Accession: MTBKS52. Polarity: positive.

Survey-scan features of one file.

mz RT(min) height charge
1217.676 17.70 2.3e1 -
1414.557 17.70 2.2e1 -
641.520 17.70 2.1e1 -
769.575 17.70 1.9e1 -
1686.448 17.70 1.7e1 -
592.529 17.71 7.6e1 -
650.605 17.71 6.3e1 -
590.521 17.71 6.1e1 -
734.741 17.71 5.9e1 -
646.570 17.71 5.9e1 -
678.618 17.71 5.7e1 -
1178.673 17.71 5.6e1 -
614.506 17.71 4.7e1 -
1421.668 17.71 3.2e1 -
583.566 17.71 2.7e1 -
661.605 17.71 2.6e1 -
756.685 17.71 1.5e1 -
596.562 17.72 6.9e1 -
552.508 17.72 6.6e1 -
616.531 17.72 5.5e1 -
554.524 17.72 5.3e1 1
877.773 17.72 5.0e1 -
665.616 17.72 3.4e1 -
712.619 17.72 2.7e1 -
703.810 17.72 2.6e1 -
562.503 17.72 4.7e1 -
560.469 17.72 4.7e1 -
605.543 17.72 4.1e1 -
672.582 17.72 3.5e1 -
1081.723 17.72 3.1e1 -
625.603 17.72 2.8e1 -
612.496 17.72 2.4e1 -
854.750 17.72 2.0e1 -
660.590 17.73 6.9e1 -
591.514 17.73 5.0e1 -
652.626 17.73 4.8e1 -
649.590 17.73 4.7e1 -
690.639 17.73 4.6e1 -
628.529 17.73 3.6e1 -
535.455 17.73 2.7e1 -
786.773 17.73 1.9e1 -
610.418 17.73 1.7e1 -
622.577 17.74 8.8e1 -
636.586 17.74 7.6e1 -
566.521 17.74 7.5e1 1
676.616 17.74 6.9e1 -
550.490 17.74 6.0e1 -
595.540 17.74 5.6e1 -
945.738 17.74 5.5e1 -
603.510 17.74 4.7e1 -
617.523 17.74 3.9e1 -
619.546 17.74 3.8e1 -
587.481 17.74 3.7e1 -
645.563 17.74 3.6e1 -
954.668 17.74 1.5e1 -
578.521 17.75 7.6e1 -
592.539 17.75 7.0e1 -
638.611 17.75 6.3e1 -
673.827 17.75 5.8e1 -
609.577 17.75 5.1e1 -
537.878 17.75 4.7e1 -
692.647 17.75 3.9e1 -
631.550 17.75 3.6e1 -
105.956 17.75 2.1e1 -
521.445 17.75 2.0e1 -
622.583 17.76 7.9e1 -
564.506 17.76 7.1e1 1
562.490 17.76 4.8e1 -
822.444 17.76 4.2e1 -
575.486 17.76 3.8e1 -
570.559 17.76 3.8e1 -
534.470 17.76 3.5e1 -
629.515 17.76 3.5e1 -
549.482 17.76 3.2e1 -
573.466 17.76 3.0e1 -
541.508 17.76 2.5e1 -
482.433 17.76 2.2e1 -
624.588 17.77 8.0e1 -
618.543 17.77 7.5e1 -
603.523 17.77 4.2e1 -
522.461 17.77 4.1e1 -
586.503 17.77 3.2e1 -
694.657 17.77 3.2e1 -
613.494 17.77 2.9e1 -
620.564 17.77 7.7e1 -
650.596 17.77 7.1e1 -
548.480 17.77 5.0e1 -
593.534 17.77 4.7e1 -
673.838 17.77 4.5e1 -
551.495 17.77 3.5e1 -
656.563 17.77 3.4e1 -
561.472 17.77 3.4e1 -
512.482 17.77 2.7e1 -
533.435 17.77 2.6e1 -
632.563 17.78 8.4e1 -
664.620 17.78 6.4e1 -
401.918 17.78 5.6e1 -
642.556 17.78 3.5e1 -
484.454 17.78 1.8e1 -
590.516 17.79 6.7e1 -
568.536 17.79 6.7e1 -
526.495 17.79 3.3e1 -
102.038 17.82 8.5e1 -
102.513 17.82 5.7e1 -
300.876 17.83 7.6e1 -
272.873 17.83 4.8e1 -
138.980 17.83 4.7e1 -
449.235 17.83 3.9e1 -
356.810 17.83 2.4e1 -
108.967 17.83 2.2e1 -
158.006 17.84 5.7e1 -
394.743 17.84 1.4e1 -
111.988 17.85 7.4e1 -
358.794 17.85 5.1e1 -
165.985 17.86 6.7e1 -
125.969 17.86 3.3e1 -
183.969 17.86 3.3e1 -
139.472 17.86 2.1e1 -
117.935 17.86 1.7e1 -
254.907 17.87 7.7e1 -
341.794 17.87 6.1e1 -
130.013 17.87 3.4e1 -
284.895 17.87 2.8e1 -
354.825 17.88 5.6e1 -
212.882 17.88 2.8e1 -
479.682 17.88 1.5e1 -
454.712 17.88 1.4e1 -
353.821 17.88 7.1e1 -
131.935 17.88 6.9e1 -
253.902 17.88 6.7e1 -
133.930 17.88 4.7e1 -
355.817 17.88 3.2e1 -
248.858 17.88 1.8e1 -
527.649 17.88 1.6e1 -
172.957 17.89 7.7e1 -
214.884 17.89 2.1e1 -
199.983 17.90 2.8e1 -
174.954 17.90 2.8e1 -
420.766 17.91 4.6e1 -
303.870 17.92 8.1e1 -
126.967 17.92 3.7e1 -
303.875 17.93 7.7e1 -
145.938 17.93 4.1e1 -
494.785 17.93 3.2e1 -
271.890 17.93 2.2e1 -
163.990 17.93 2.1e1 -
112.963 17.94 6.1e1 -
110.523 17.94 4.2e1 -
259.876 17.94 3.8e1 -
109.025 17.94 2.2e1 -
159.968 17.94 7.8e1 -
275.876 17.94 4.4e1 -
130.008 17.94 2.4e1 -
131.979 17.95 2.1e1 -
144.982 17.97 3.5e1 -
147.971 17.98 6.5e1 -
158.001 17.98 2.2e1 -
318.776 17.98 1.5e1 -
256.877 17.99 2.6e1 -
206.431 17.99 1.6e1 -
156.966 18.00 2.9e1 -
153.001 18.00 2.2e1 -
299.892 18.01 2.1e1 -
234.939 18.02 8.6e1 -
193.920 18.02 8.1e1 -
334.857 18.03 6.6e1 -
293.836 18.03 3.3e1 -
185.960 18.03 3.2e1 -
223.906 18.03 2.1e1 -
451.748 18.03 1.5e1 -
144.987 18.04 3.2e1 -
184.975 18.04 2.1e1 -
133.973 18.04 1.8e1 -
110.527 18.05 2.4e1 -
305.857 18.05 3.5e1 -
140.964 18.06 1.7e1 -
142.966 18.07 7.4e1 -
414.725 18.07 4.5e1 -
145.933 18.07 3.3e1 -
171.992 18.09 4.4e1 -
165.448 18.09 3.4e1 -
338.825 18.10 3.7e1 -
410.750 18.10 2.4e1 -
303.874 18.10 2.7e1 -
287.880 18.11 6.6e1 -
291.840 18.11 1.7e1 -
310.833 18.12 3.4e1 -
131.971 18.12 1.5e1 -
408.772 18.13 3.3e1 -
480.690 18.15 1.5e1 -
293.834 18.16 4.4e1 -
509.685 18.16 1.5e1 -
140.959 18.16 2.3e1 -
415.729 18.17 1.5e1 -
165.446 18.18 2.8e1 -
248.868 18.19 1.5e1 -
149.961 18.20 1.5e1 -
143.961 18.21 4.7e1 -
408.761 18.21 4.1e1 -
131.977 18.21 1.7e1 -
